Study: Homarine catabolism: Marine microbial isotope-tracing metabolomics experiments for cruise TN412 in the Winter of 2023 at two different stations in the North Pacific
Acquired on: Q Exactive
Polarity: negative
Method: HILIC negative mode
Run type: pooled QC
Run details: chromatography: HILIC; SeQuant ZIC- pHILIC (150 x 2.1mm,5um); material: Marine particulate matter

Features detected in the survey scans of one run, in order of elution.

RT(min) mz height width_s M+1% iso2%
21.24 256.911 5.2e4 27 - -
21.26 76.990 2.7e5 76 - -
21.26 186.933 6.2e4 48 - -
21.26 102.055 4.7e4 21 - -
21.32 265.910 5.2e4 17 - -
21.34 121.051 4.0e5 9 - -
21.34 214.081 1.1e5 15 - -
21.35 232.924 5.6e4 5 - -
21.35 274.909 4.4e4 10 - -
21.37 253.903 5.3e4 11 - -
21.38 102.019 5.1e4 8 - -
21.40 151.051 1.3e5 7 - -
21.40 61.002 1.2e5 9 - -
21.40 239.105 4.7e4 21 - -
21.40 215.010 4.5e4 22 - -
21.40 170.047 4.5e4 15 - -
21.42 149.035 8.2e4 21 - -
21.42 220.084 5.6e4 21 - -
21.42 243.100 5.1e4 8 - -
21.42 61.009 4.9e4 30 - -
21.42 167.046 4.8e4 6 - -
21.43 139.062 5.9e4 28 - -
21.48 132.039 4.4e4 17 - -
21.49 174.940 4.8e4 39 - -
21.52 95.060 1.0e5 32 - -
21.52 85.040 8.4e4 19 - -
21.54 61.027 6.5e4 27 - -
21.54 172.070 4.4e4 17 - -
21.56 230.105 5.4e4 34 - -
21.56 149.082 4.9e4 68 - -
21.57 184.062 1.2e5 12 - -
21.57 176.057 8.4e4 14 - -
21.57 244.084 4.9e4 19 - -
21.59 147.067 3.5e5 40 - -
21.59 146.071 2.0e5 35 - -
21.59 198.078 1.7e5 22 - -
21.59 201.078 1.4e5 28 - -
21.59 174.067 1.3e5 26 - -
21.59 176.046 1.1e5 13 - -
21.59 143.107 1.1e5 24 - -
21.59 94.040 1.1e5 20 - -
21.59 174.078 1.1e5 23 - -
21.59 164.082 1.0e5 35 - -
21.59 146.054 1.0e5 46 - -
21.59 196.062 7.6e4 17 - -
21.59 168.077 7.2e4 23 - -
21.59 163.051 6.7e4 14 - -
21.59 218.105 6.4e4 12 - -
21.59 229.084 6.3e4 36 - -
21.59 135.038 5.8e4 32 - -
21.59 123.067 5.6e4 26 - -
21.59 167.045 4.9e4 5 - -
21.59 151.070 4.8e4 7 - -
21.59 149.071 4.5e4 7 - -
21.59 186.067 4.4e4 19 - -
21.59 160.070 4.4e4 21 - -
21.60 108.019 4.5e5 30 - -
21.60 98.024 3.9e5 45 - -
21.60 135.067 1.4e5 21 - -
21.60 151.062 1.3e5 19 - -
21.60 161.083 1.2e5 26 - -
21.60 103.029 5.7e4 26 - -
21.60 66.017 5.7e4 61 - -
21.60 170.047 5.7e4 11 - -
21.60 137.071 5.4e4 66 - -
21.60 178.073 4.9e4 35 - -
21.60 95.979 4.9e4 16 - -
21.60 174.042 4.8e4 10 - -
21.60 68.024 4.5e4 13 - -
21.62 206.068 5.6e4 8 - -
21.62 164.057 5.5e4 12 - -
21.62 83.032 4.9e4 34 - -
21.62 153.066 4.8e4 34 - -
21.62 157.011 4.6e4 48 - -
21.62 122.043 4.5e4 9 - -
21.62 215.068 4.4e4 17 - -
21.65 241.084 5.6e4 32 - -
21.68 203.929 6.3e4 29 - -
21.68 243.100 6.2e4 24 - -
21.68 211.074 6.2e4 23 - -
21.68 107.060 5.5e4 6 - -
21.68 148.112 4.4e4 4 - -
21.70 119.060 1.2e5 35 - -
21.70 210.059 1.0e5 18 - -
21.70 255.100 5.4e4 28 - -
21.71 61.001 2.5e5 7 - -
21.71 205.159 5.9e4 151 - -
21.71 154.025 4.8e4 7 - -
21.73 101.060 1.7e5 159 - -
21.76 214.081 1.2e5 27 - -
21.76 245.914 6.2e4 20 - -
21.76 94.963 4.4e4 20 - -
21.77 100.985 1.6e5 10 - -
21.77 112.003 4.7e4 22 - -
21.77 256.911 4.6e4 6 - -
21.77 111.936 4.3e4 9 - -
21.79 73.028 2.2e5 185 - -
21.79 265.910 6.6e4 23 - -
21.79 61.005 5.0e4 6 - -
21.83 191.975 5.7e4 32 - -
21.83 164.057 4.3e4 7 - -
21.88 61.017 1.9e5 3 - -
21.90 61.036 7.9e4 34 - -
21.99 96.044 6.3e4 55 - -
21.99 206.068 5.0e4 10 - -
21.99 149.082 4.6e4 10 - -
21.99 237.089 4.3e4 6 - -
22.01 246.100 4.8e4 12 - -
22.02 107.037 6.5e4 6 - -
22.02 83.032 5.6e4 70 - -
22.02 80.011 4.5e4 78 - -
22.04 96.032 5.5e4 26 - -
22.04 125.071 5.2e4 9 - -
22.04 82.048 4.3e4 16 - -
22.05 214.081 1.4e5 25 - -
22.08 144.020 5.2e4 44 - -
22.10 135.038 6.0e4 19 - -
22.10 188.094 5.5e4 20 - -
22.10 253.903 4.6e4 9 - -
22.11 215.010 4.4e4 24 - -
22.13 61.002 1.7e5 7 - -
22.13 249.970 4.3e4 6 - -
22.15 139.062 5.6e4 23 - -
22.16 100.985 1.6e5 23 - -
22.16 149.962 5.0e4 6 - -
22.16 176.065 4.9e4 30 - -
22.18 109.003 4.8e4 7 - -
22.19 61.998 1.0e5 169 - -
22.19 210.078 8.1e4 14 - -
22.19 215.094 4.4e4 5 - -
22.21 127.014 7.4e4 20 - -
22.21 123.067 4.4e4 9 - -
22.25 61.002 2.8e5 4 - -
22.25 64.005 4.7e4 9 - -
22.25 61.004 4.6e4 10 - -
22.25 226.910 4.3e4 4 - -
22.27 203.929 6.1e4 13 - -
22.29 61.027 7.4e4 17 - -
22.29 181.073 6.2e4 27 - -
22.30 61.036 8.6e4 28 - -
22.30 156.041 6.6e4 15 - -
22.30 119.043 5.8e4 25 - -
22.30 103.029 5.1e4 8 - -
22.30 151.070 5.0e4 14 - -
22.30 215.068 4.9e4 18 - -
22.30 122.054 4.8e4 21 - -
22.30 107.060 4.4e4 10 - -
22.32 111.019 3.1e5 32 - -
22.32 73.016 2.8e5 8 - -
22.32 213.074 1.2e5 6 - -
22.32 199.062 7.9e4 34 - -
22.32 280.906 7.3e4 38 - -
22.32 122.967 6.7e4 25 - -
22.32 124.014 5.4e4 21 - -
22.32 88.003 5.0e4 16 - -
22.32 229.084 4.6e4 21 - -
22.33 87.008 9.6e4 59 - -
22.33 185.046 6.4e4 34 - -
22.33 66.017 5.8e4 66 - -
22.33 199.073 5.8e4 33 - -
22.33 124.039 4.9e4 8 - -
22.38 174.940 4.3e4 9 - -
22.39 214.933 6.2e4 89 - -
22.39 322.918 4.9e4 16 - -
22.39 123.067 4.3e4 11 - -
22.41 256.911 5.6e4 5 - -
22.41 221.068 4.5e4 19 - -
22.44 109.941 1.0e5 79 - -
22.46 135.944 4.3e5 172 - -
22.47 137.940 1.8e5 65 - -
22.47 146.046 6.5e4 66 - -
22.47 64.018 5.1e4 16 - -
22.47 173.977 4.5e4 15 - -
22.49 61.003 6.1e4 10 - -
22.49 265.910 5.6e4 13 - -
22.49 249.970 4.5e4 10 - -
22.50 184.938 1.5e5 37 - -
22.50 167.045 5.7e4 19 - -
22.50 111.936 5.2e4 52 - -
22.57 61.027 6.6e4 21 - -
22.57 160.070 4.6e4 7 - -
22.58 132.039 5.5e4 21 - -
22.58 124.037 4.4e4 11 - -
22.58 256.911 4.3e4 8 - -
22.60 108.039 1.4e5 22 - -
22.60 164.065 7.5e4 34 - -
22.60 148.062 7.3e4 32 - -
22.60 243.100 4.9e4 58 - -
22.61 111.019 3.4e5 17 - -
22.61 137.035 3.1e5 55 - -
22.61 144.056 2.3e5 52 - -
22.61 135.055 1.9e5 48 - -
22.61 137.046 1.6e5 32 - -
22.61 160.062 1.2e5 28 - -
22.61 143.035 9.8e4 33 - -
22.61 118.004 6.5e4 15 - -
22.61 103.029 6.4e4 35 - -
22.61 149.082 5.6e4 41 - -
22.61 163.051 5.5e4 29 - -
22.63 149.046 3.8e5 42 - -
